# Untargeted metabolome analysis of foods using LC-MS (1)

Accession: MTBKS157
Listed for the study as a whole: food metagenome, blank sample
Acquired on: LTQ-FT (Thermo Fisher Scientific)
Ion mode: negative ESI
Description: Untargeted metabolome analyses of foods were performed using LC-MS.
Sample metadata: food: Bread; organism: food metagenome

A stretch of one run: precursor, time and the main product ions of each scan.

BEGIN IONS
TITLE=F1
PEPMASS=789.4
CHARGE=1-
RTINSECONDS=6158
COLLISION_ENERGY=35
453.3 986
454.4 999
458.2 241
459.5 291
512.3 132
513.6 236
566.2 143
573.1 229
574.0 317
626.1 299
729.0 163
754.3 858
771.9 357
773.0 186
END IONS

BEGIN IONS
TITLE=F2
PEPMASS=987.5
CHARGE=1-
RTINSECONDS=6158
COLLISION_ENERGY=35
277.4 203
293.2 617
379.2 306
397.2 999
415.2 98
581.4 65
657.3 295
672.8 96
673.5 189
691.2 133
940.2 87
950.7 144
951.4 526
969.9 93
END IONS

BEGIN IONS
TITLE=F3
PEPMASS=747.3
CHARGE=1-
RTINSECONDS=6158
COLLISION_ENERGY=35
451.5 425
453.4 325
531.2 999
566.6 99
573.7 120
590.4 121
631.4 105
685.9 146
686.7 174
702.8 154
703.8 265
729.7 905
731.7 119
732.6 165
END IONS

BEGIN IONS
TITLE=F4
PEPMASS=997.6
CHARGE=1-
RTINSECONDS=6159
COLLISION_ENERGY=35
602.2 172
603.6 144
730.8 235
885.7 183
943.0 231
943.6 999
950.6 175
951.4 230
952.3 199
953.7 195
958.8 644
960.6 547
961.3 410
978.5 237
END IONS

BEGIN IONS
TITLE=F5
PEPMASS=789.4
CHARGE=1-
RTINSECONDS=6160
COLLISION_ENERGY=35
283.3 186
284.3 106
453.2 716
454.3 999
456.6 264
458.5 139
514.0 139
566.3 128
573.2 246
574.1 326
626.1 165
727.8 194
754.3 462
771.9 235
END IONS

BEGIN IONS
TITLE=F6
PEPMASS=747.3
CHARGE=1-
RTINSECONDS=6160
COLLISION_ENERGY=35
283.1 635
389.2 322
453.2 334
468.3 217
477.7 257
495.2 530
531.3 736
617.6 410
685.8 799
686.5 225
701.6 535
702.8 684
729.7 999
733.4 356
END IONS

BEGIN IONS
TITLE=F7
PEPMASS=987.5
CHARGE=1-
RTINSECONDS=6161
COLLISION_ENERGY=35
277.3 167
293.2 432
379.2 339
397.3 999
398.2 96
415.2 189
657.3 173
673.2 459
675.2 208
690.8 75
691.5 149
950.1 106
951.2 689
968.8 104
END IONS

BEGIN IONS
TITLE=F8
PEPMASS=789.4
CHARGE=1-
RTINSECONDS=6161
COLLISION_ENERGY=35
453.3 434
454.4 746
455.4 999
506.6 135
514.1 124
567.2 197
574.1 263
575.0 593
627.3 317
730.0 171
754.5 653
755.6 225
772.9 293
773.8 437
END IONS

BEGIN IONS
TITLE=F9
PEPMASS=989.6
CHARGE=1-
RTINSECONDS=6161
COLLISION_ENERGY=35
293.2 298
294.3 98
379.2 192
397.2 999
398.2 207
415.3 287
416.3 100
659.2 200
673.3 277
674.3 115
677.3 319
678.2 145
953.4 151
954.3 384
END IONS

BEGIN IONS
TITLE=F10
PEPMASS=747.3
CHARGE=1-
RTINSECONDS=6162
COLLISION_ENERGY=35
433.4 278
451.2 351
453.3 202
466.2 224
479.1 283
519.4 193
531.3 999
533.6 203
573.3 266
684.9 402
685.9 541
701.7 193
729.6 888
732.3 243
END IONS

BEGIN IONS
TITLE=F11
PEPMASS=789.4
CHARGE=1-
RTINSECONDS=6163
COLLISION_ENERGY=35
453.4 612
454.4 855
455.3 700
513.3 170
523.0 202
575.1 281
626.9 283
627.6 175
728.8 156
731.7 219
754.5 999
755.6 703
773.0 239
773.7 577
END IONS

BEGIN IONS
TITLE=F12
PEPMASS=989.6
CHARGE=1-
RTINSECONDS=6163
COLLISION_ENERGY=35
293.3 384
294.4 152
379.2 213
397.2 999
398.2 370
415.2 273
673.2 300
674.3 145
677.3 256
678.2 215
952.6 101
953.4 161
954.3 473
955.4 147
END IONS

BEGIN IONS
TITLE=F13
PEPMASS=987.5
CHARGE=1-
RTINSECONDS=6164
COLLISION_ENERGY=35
293.3 422
379.2 478
397.2 999
415.1 400
610.3 136
654.9 115
657.1 485
673.1 534
675.1 205
691.2 174
948.5 163
951.0 524
951.6 434
968.4 228
END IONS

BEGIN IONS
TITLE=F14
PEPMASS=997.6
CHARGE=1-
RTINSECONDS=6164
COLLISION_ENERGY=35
400.2 489
606.5 232
916.8 330
936.1 222
937.5 262
939.7 497
942.7 418
943.6 999
954.4 257
958.7 318
960.7 290
961.5 296
978.6 315
979.5 230
END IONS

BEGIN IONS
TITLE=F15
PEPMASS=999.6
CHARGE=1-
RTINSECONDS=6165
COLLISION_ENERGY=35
335.6 366
397.4 365
413.3 159
429.4 318
721.6 230
723.2 280
750.9 157
845.1 237
927.9 538
937.1 433
940.0 205
945.4 472
956.1 999
981.3 373
END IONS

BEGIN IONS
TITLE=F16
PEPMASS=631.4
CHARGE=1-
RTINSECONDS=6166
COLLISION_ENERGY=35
283.3 999
457.3 68
531.2 125
END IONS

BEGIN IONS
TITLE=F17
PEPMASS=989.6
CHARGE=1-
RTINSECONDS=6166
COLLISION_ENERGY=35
293.2 392
379.3 336
397.2 999
398.3 238
415.1 379
416.2 123
659.3 170
660.2 199
673.3 248
677.3 381
678.2 186
953.2 219
954.2 338
955.4 151
END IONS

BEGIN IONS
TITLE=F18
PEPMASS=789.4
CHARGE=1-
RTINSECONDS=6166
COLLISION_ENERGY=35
279.4 188
454.4 269
455.3 322
460.2 168
575.2 152
592.7 191
593.5 183
626.6 184
643.3 185
728.9 245
754.5 999
755.6 362
772.8 232
773.6 772
END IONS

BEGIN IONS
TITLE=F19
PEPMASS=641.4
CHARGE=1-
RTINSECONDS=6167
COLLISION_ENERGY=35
253.4 174
283.3 458
339.2 187
387.4 518
513.3 246
579.6 207
597.7 159
602.6 999
603.6 456
604.6 837
605.6 626
622.6 325
623.5 733
625.7 675
END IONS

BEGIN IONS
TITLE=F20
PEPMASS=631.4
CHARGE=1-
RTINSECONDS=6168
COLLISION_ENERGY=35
283.3 999
457.2 74
531.1 113
END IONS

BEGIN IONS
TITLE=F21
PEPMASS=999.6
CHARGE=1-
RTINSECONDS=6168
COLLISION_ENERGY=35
327.6 194
431.3 288
551.1 278
691.4 999
807.5 216
831.1 253
927.4 202
938.3 373
945.6 562
953.2 184
963.0 414
963.9 300
964.8 193
982.0 461
END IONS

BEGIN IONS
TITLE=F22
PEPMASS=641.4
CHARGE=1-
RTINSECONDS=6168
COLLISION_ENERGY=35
283.4 137
386.9 270
387.6 370
388.3 129
423.1 93
597.5 154
602.6 999
603.7 550
604.9 537
605.7 137
622.4 123
625.4 264
626.0 340
641.3 192
END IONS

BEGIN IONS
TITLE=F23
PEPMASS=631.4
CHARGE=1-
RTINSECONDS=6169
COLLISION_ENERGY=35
283.3 999
284.3 698
457.2 50
458.3 78
531.1 130
532.1 82
END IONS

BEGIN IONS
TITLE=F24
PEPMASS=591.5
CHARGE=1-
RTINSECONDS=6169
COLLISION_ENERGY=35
201.2 69
389.4 133
401.3 42
419.5 55
493.5 59
511.7 30
537.5 58
555.6 155
573.5 999
574.5 129
END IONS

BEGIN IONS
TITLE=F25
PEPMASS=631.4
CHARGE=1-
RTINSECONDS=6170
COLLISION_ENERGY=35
283.3 999
457.2 64
531.1 124
END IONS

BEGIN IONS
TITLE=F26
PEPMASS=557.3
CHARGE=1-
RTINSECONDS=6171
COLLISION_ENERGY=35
283.4 40
457.2 999
END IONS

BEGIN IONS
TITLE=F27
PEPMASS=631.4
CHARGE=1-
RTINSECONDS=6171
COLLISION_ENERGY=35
283.3 999
284.3 757
457.2 37
458.3 79
531.0 121
532.0 183
END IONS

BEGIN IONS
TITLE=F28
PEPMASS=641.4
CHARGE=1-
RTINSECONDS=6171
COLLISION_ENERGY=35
265.2 101
271.1 73
283.4 257
387.4 285
396.9 79
581.4 122
602.6 999
603.5 304
604.7 354
605.6 548
622.8 162
623.5 126
625.5 417
641.4 101
END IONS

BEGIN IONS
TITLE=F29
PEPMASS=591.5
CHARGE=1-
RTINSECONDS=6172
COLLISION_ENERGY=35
201.2 55
389.4 104
401.5 57
419.4 60
493.6 50
511.6 39
537.5 44
555.5 176
573.5 999
574.5 75
END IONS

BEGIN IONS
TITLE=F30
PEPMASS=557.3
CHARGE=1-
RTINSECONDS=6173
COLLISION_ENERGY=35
283.4 45
457.2 999
END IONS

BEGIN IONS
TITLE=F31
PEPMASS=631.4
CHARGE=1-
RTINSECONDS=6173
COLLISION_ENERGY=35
283.3 999
284.3 821
457.2 42
458.3 80
531.1 114
532.0 159
END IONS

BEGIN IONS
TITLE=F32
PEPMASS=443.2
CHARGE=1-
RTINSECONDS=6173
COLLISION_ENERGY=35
165.0 318
255.5 410
298.5 313
337.4 349
353.3 320
371.3 398
383.4 439
385.3 240
396.4 266
399.5 416
406.3 382
407.5 999
424.5 735
425.4 345
END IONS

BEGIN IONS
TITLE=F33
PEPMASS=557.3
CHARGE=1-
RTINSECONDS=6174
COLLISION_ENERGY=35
457.2 999
END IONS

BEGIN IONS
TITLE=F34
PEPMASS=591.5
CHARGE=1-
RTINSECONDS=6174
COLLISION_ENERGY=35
201.1 67
389.4 144
401.4 51
419.6 50
493.6 66
511.5 45
537.4 49
555.4 200
556.5 30
572.6 59
573.5 999
574.6 107
END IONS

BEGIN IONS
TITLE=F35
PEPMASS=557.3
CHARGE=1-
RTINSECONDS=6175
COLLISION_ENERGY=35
457.1 999
END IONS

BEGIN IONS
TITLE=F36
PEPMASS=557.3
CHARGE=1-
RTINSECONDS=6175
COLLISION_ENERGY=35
457.2 999
END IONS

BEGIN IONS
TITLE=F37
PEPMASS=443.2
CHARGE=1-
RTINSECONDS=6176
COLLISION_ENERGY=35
165.2 309
255.4 681
269.6 207
283.2 267
300.2 207
317.4 278
340.4 342
383.5 285
385.4 201
398.7 279
399.4 446
407.2 999
424.6 557
425.4 994
END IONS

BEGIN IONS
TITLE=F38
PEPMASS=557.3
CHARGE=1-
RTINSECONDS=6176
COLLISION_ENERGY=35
243.3 39
325.3 67
357.2 52
457.1 206
458.1 507
459.1 999
463.5 39
498.8 39
499.6 49
503.6 33
504.8 72
505.6 38
523.4 36
541.4 211
END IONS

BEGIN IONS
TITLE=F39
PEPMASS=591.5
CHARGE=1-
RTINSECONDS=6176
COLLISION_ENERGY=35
201.1 76
389.4 158
390.6 35
401.5 49
419.5 60
493.6 63
537.6 35
555.5 164
556.5 75
573.5 999
574.5 366
END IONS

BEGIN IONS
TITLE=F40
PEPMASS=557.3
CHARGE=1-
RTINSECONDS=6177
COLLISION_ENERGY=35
283.4 44
457.2 999
END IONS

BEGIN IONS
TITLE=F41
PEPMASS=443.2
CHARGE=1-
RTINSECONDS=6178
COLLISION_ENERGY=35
159.0 201
343.3 257
353.5 360
355.4 335
371.3 457
380.5 412
381.2 192
387.2 369
396.5 169
398.3 347
399.4 590
407.1 163
424.5 502
425.4 999
END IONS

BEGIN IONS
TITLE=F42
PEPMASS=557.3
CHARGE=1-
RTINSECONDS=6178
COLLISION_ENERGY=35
283.4 68
457.4 405
458.3 999
459.2 701
541.0 67
541.7 40
END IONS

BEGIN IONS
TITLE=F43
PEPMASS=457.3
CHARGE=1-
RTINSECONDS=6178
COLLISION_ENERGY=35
199.9 287
255.2 206
283.4 259
387.4 557
395.3 140
397.3 196
401.3 327
409.5 167
410.4 647
413.3 999
415.5 496
421.6 135
438.4 192
439.4 551
END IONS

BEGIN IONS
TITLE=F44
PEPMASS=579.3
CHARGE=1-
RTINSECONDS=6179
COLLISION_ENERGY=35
213.1 79
405.3 138
479.3 999
561.4 36
END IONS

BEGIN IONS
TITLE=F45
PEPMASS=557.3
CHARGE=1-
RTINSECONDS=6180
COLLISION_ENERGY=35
457.3 340
458.2 999
459.2 341
END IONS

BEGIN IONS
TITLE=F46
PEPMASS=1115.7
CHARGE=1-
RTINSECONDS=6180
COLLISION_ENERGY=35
435.6 614
437.3 839
574.3 765
589.5 671
703.5 479
818.6 731
851.6 576
896.5 605
959.2 436
992.9 615
1031.6 915
1041.9 465
1070.5 999
1097.3 737
END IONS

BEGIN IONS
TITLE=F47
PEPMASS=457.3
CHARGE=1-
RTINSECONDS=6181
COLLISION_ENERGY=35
200.3 145
202.9 150
255.6 127
283.3 316
384.2 136
387.4 334
395.4 214
401.4 190
410.4 732
413.2 966
415.5 999
421.2 118
438.3 334
439.5 312
END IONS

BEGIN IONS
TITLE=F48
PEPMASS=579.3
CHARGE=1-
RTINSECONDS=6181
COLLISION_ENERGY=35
212.9 68
405.3 109
479.3 999
561.5 38
END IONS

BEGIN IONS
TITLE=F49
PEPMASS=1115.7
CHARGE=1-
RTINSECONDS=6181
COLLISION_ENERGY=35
516.9 428
740.6 209
816.4 130
916.8 116
987.1 119
987.9 153
1034.8 175
1056.9 327
1071.4 580
1072.1 264
1072.9 172
1087.1 295
1097.8 999
END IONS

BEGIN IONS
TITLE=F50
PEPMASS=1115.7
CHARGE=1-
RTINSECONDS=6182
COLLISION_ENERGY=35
341.4 103
654.9 170
657.7 292
935.0 400
972.9 149
1038.9 100
1041.8 103
1055.2 187
1057.2 95
1071.1 783
1071.8 194
1095.4 228
1097.6 999
1098.4 324
END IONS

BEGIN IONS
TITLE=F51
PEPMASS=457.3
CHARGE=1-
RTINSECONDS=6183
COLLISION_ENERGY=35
203.0 302
283.4 606
317.3 208
319.2 191
383.6 275
387.3 580
401.3 269
410.3 243
411.5 190
412.8 166
413.5 999
415.5 807
438.4 393
439.5 550
END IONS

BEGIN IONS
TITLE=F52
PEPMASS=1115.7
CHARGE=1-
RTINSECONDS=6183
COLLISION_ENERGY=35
410.6 218
675.8 240
692.8 210
727.9 299
731.7 269
819.9 880
937.7 287
983.1 332
1014.0 383
1026.2 213
1056.1 999
1072.1 343
1080.2 317
1098.2 330
END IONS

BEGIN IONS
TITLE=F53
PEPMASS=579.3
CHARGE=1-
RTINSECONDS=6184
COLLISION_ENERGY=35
213.0 72
405.3 135
479.3 999
561.5 39
END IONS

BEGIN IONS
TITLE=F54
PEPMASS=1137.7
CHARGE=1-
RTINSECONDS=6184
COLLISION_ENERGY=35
371.4 119
433.4 122
567.8 149
665.8 126
680.6 470
890.6 341
989.9 141
1051.8 571
1056.0 315
1075.4 183
1076.6 156
1079.6 246
1092.9 169
1119.8 999
END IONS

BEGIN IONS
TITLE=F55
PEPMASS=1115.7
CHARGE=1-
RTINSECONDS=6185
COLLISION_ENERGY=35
576.5 619
621.5 632
715.7 827
732.3 999
829.4 708
899.7 508
917.9 555
1013.7 954
1054.7 742
1055.5 976
1057.3 513
1073.9 573
1077.8 959
1097.3 785
END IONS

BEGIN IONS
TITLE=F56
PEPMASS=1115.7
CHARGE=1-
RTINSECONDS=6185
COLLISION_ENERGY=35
573.3 246
591.3 172
746.1 141
908.1 375
971.0 293
999.8 185
1000.8 161
1014.0 126
1024.7 139
1029.2 193
1058.1 445
1072.0 131
1088.7 183
1098.2 999
END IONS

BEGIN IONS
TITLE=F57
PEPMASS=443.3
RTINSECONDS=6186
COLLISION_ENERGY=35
255.4 454
269.4 485
291.2 286
335.4 571
339.3 669
370.6 444
387.4 405
388.6 323
389.6 470
399.1 892
407.3 582
424.4 645
425.4 999
443.2 694
END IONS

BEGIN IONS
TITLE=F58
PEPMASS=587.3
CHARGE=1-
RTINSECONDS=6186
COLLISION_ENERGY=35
293.3 145
311.2 113
383.6 117
403.5 82
425.5 999
467.3 604
525.5 161
526.4 121
533.5 821
541.2 118
543.4 237
550.7 175
551.6 305
569.5 576
END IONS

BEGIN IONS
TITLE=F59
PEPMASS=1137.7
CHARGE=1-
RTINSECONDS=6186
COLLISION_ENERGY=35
514.1 226
573.6 252
640.8 331
786.3 277
797.7 224
825.6 441
909.4 381
927.0 236
962.9 999
1046.7 367
1049.2 544
1069.6 250
1081.3 672
1119.4 841
END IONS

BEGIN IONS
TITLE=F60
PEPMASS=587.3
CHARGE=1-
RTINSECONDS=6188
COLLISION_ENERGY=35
255.2 83
425.4 689
443.2 81
467.2 999
526.2 211
527.1 111
533.3 685
541.5 142
550.8 150
551.4 166
559.9 71
568.5 75
569.6 681
587.3 105
END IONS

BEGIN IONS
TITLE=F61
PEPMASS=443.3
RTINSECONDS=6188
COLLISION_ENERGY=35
241.4 137
255.1 263
256.4 199
269.1 147
299.3 124
327.4 165
329.1 255
382.8 397
387.4 999
399.3 274
400.5 130
407.3 721
424.4 349
425.3 230
END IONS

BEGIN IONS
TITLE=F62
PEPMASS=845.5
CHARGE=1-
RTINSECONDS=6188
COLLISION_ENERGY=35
253.1 136
279.3 365
293.3 317
295.3 221
310.4 92
311.2 108
511.3 183
529.2 224
791.3 999
807.5 93
809.1 372
809.7 216
826.4 95
827.8 107
END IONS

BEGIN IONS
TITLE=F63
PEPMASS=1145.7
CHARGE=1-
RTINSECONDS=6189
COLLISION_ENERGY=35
467.7 435
631.7 91
700.6 95
741.1 182
773.5 161
848.5 146
903.8 178
951.1 63
1028.7 75
1031.4 117
1081.0 999
1087.1 72
1106.7 222
1127.3 308
END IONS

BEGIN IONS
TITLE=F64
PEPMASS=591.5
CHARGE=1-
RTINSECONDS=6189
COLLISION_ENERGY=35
201.2 67
389.4 154
390.5 42
401.6 36
419.5 59
493.5 52
511.5 31
537.6 37
555.5 210
556.6 74
573.5 999
574.5 451
END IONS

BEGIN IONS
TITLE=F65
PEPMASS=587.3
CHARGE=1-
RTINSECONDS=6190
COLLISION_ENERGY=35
413.5 71
425.4 121
457.5 57
467.3 999
472.7 61
526.6 60
533.4 287
541.4 58
543.5 58
548.7 60
550.8 97
551.5 65
568.5 86
569.5 290
END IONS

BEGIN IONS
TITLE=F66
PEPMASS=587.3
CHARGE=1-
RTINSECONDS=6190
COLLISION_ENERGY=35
215.0 197
255.2 167
425.5 523
467.3 663
468.2 868
529.5 242
533.4 703
534.4 729
538.3 454
544.4 167
551.2 251
569.4 999
570.4 466
571.5 285
END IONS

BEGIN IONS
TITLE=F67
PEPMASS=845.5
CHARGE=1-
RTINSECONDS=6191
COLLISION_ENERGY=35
253.1 56
279.3 219
293.3 270
295.4 143
313.3 93
529.3 148
784.0 87
790.7 66
791.4 999
792.6 186
794.5 61
801.6 65
809.2 351
827.9 110
END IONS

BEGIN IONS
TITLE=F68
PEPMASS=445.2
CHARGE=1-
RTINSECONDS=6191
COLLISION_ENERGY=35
212.3 261
214.8 291
269.3 565
324.7 261
345.1 265
371.4 483
383.5 650
386.5 423
401.3 633
407.3 600
408.5 958
409.4 736
426.3 593
427.5 999
END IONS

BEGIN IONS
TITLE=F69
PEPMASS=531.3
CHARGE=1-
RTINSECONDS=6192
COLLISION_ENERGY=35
283.3 999
427.3 32
430.9 38
453.3 56
471.4 258
480.3 347
481.4 217
END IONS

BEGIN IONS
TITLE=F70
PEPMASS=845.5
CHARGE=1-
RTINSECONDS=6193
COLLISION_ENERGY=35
279.3 259
291.3 70
293.1 313
295.4 118
310.2 57
515.3 66
529.3 126
708.9 69
784.0 78
791.3 999
801.7 53
808.7 95
809.3 130
828.0 150
END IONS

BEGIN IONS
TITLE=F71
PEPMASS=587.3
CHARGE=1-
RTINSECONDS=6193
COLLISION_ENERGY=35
293.5 182
361.5 110
415.2 216
425.3 181
467.2 241
468.2 999
507.7 122
533.4 368
534.4 307
551.4 102
553.2 131
569.5 836
570.6 265
571.5 323
END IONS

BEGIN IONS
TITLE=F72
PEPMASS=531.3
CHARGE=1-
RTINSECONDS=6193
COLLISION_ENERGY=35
283.3 999
427.4 33
431.1 44
453.3 43
471.4 221
480.3 157
481.3 175
END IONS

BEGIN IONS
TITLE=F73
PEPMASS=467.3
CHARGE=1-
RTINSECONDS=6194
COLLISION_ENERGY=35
211.0 64
255.3 999
279.3 737
307.2 284
335.4 92
351.3 103
363.3 118
381.2 115
395.4 122
407.3 378
423.4 96
448.7 114
449.3 922
450.3 310
END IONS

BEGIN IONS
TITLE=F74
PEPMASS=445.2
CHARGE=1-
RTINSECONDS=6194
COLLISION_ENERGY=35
353.2 234
359.2 200
373.4 358
380.9 214
385.1 215
388.2 292
389.5 212
390.6 180
401.4 999
407.4 322
408.3 807
416.5 415
426.9 344
427.5 374
END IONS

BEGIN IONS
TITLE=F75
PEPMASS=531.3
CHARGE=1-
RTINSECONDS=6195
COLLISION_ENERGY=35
283.3 999
427.4 34
431.1 39
453.4 53
471.4 225
480.3 210
481.3 117
END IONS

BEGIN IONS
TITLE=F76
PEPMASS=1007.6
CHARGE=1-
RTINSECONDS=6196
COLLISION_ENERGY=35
293.3 623
379.1 307
397.2 999
415.2 183
659.4 91
673.4 248
677.2 177
691.3 244
709.4 128
953.3 534
969.5 245
971.2 520
971.8 371
989.6 161
END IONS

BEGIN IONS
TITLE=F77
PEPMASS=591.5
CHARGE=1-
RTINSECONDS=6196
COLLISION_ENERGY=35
201.1 34
311.3 43
371.6 47
389.4 89
419.4 97
473.4 44
493.4 37
512.6 54
554.6 96
555.5 254
556.6 37
572.6 164
573.5 999
574.6 170
END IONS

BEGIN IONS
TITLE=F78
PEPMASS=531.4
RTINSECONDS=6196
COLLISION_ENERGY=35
283.3 999
431.1 54
453.3 47
471.4 212
480.3 98
481.3 90
END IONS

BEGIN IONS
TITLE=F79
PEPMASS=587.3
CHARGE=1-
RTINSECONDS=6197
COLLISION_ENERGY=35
293.3 168
311.3 468
467.3 120
468.2 473
527.5 259
533.4 546
534.5 334
543.5 108
551.0 151
551.6 188
552.5 98
569.4 999
570.5 512
571.5 293
END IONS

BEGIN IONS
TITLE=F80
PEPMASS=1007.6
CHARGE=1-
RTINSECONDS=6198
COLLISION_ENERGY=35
293.2 613
311.5 67
379.1 214
397.3 999
415.3 176
673.2 480
677.1 195
679.5 83
691.2 442
815.6 67
953.2 508
969.5 100
970.8 237
971.4 254
END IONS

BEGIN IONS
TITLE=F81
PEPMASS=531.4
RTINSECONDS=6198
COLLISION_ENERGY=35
283.4 999
431.1 48
453.4 36
471.4 209
480.3 101
481.4 68
END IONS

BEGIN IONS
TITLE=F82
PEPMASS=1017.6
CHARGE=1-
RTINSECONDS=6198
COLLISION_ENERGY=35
476.2 235
542.0 646
710.8 329
791.8 271
829.9 900
872.1 410
873.9 223
941.1 224
945.7 358
955.2 639
956.2 505
972.5 430
999.0 630
999.9 999
END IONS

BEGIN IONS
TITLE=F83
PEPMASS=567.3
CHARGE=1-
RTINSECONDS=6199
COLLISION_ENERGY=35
225.2 64
281.3 115
477.5 72
493.2 74
504.5 94
505.4 139
507.6 238
509.5 63
520.7 162
522.7 104
523.4 301
531.3 999
548.6 173
549.6 469
END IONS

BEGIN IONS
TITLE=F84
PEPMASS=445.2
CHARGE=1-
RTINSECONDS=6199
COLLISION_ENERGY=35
261.2 207
283.4 179
383.3 467
388.1 324
389.4 160
399.8 414
400.7 999
401.5 291
407.4 355
408.5 354
409.4 202
416.5 175
426.1 167
427.4 396
END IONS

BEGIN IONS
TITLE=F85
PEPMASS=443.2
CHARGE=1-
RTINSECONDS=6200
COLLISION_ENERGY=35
241.1 125
293.1 120
311.3 112
327.2 176
335.6 148
353.3 236
381.3 195
385.4 140
387.3 417
398.5 192
399.4 205
407.4 999
424.5 308
425.4 476
END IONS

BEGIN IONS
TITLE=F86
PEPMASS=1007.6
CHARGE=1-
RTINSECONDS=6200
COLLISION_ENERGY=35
293.3 550
311.4 77
330.4 53
379.1 256
397.2 999
415.2 243
659.3 114
673.3 316
677.1 114
691.3 383
709.5 49
953.4 532
955.4 86
971.1 260
END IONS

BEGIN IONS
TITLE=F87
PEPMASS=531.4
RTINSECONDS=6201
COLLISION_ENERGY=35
283.3 999
431.0 44
453.4 37
471.4 129
480.3 62
481.3 43
END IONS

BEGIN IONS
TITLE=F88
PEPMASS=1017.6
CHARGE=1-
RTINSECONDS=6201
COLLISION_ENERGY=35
311.1 464
547.3 139
686.6 116
761.8 276
787.9 131
825.6 682
827.7 329
872.8 170
883.9 436
911.1 146
970.2 131
981.4 592
999.0 799
999.7 999
END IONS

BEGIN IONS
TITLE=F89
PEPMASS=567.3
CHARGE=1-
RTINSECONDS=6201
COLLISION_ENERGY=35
281.3 94
487.5 62
505.5 69
507.5 90
508.4 76
509.5 73
520.5 87
521.5 110
522.7 90
523.5 80
530.6 110
531.3 999
548.5 122
549.5 488
END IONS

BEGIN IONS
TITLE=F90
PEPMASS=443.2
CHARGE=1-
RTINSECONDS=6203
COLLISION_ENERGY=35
257.3 195
283.2 240
353.2 305
355.4 216
362.4 240
381.4 287
383.4 287
385.6 178
387.5 315
399.4 568
407.4 778
415.4 217
424.4 356
425.5 999
END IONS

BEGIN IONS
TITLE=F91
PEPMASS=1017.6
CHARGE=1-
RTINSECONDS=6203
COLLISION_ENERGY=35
367.5 291
519.4 170
588.4 123
589.6 148
620.4 197
717.9 132
771.1 351
801.6 248
897.4 129
959.1 278
971.0 127
974.0 163
982.0 148
999.1 999
END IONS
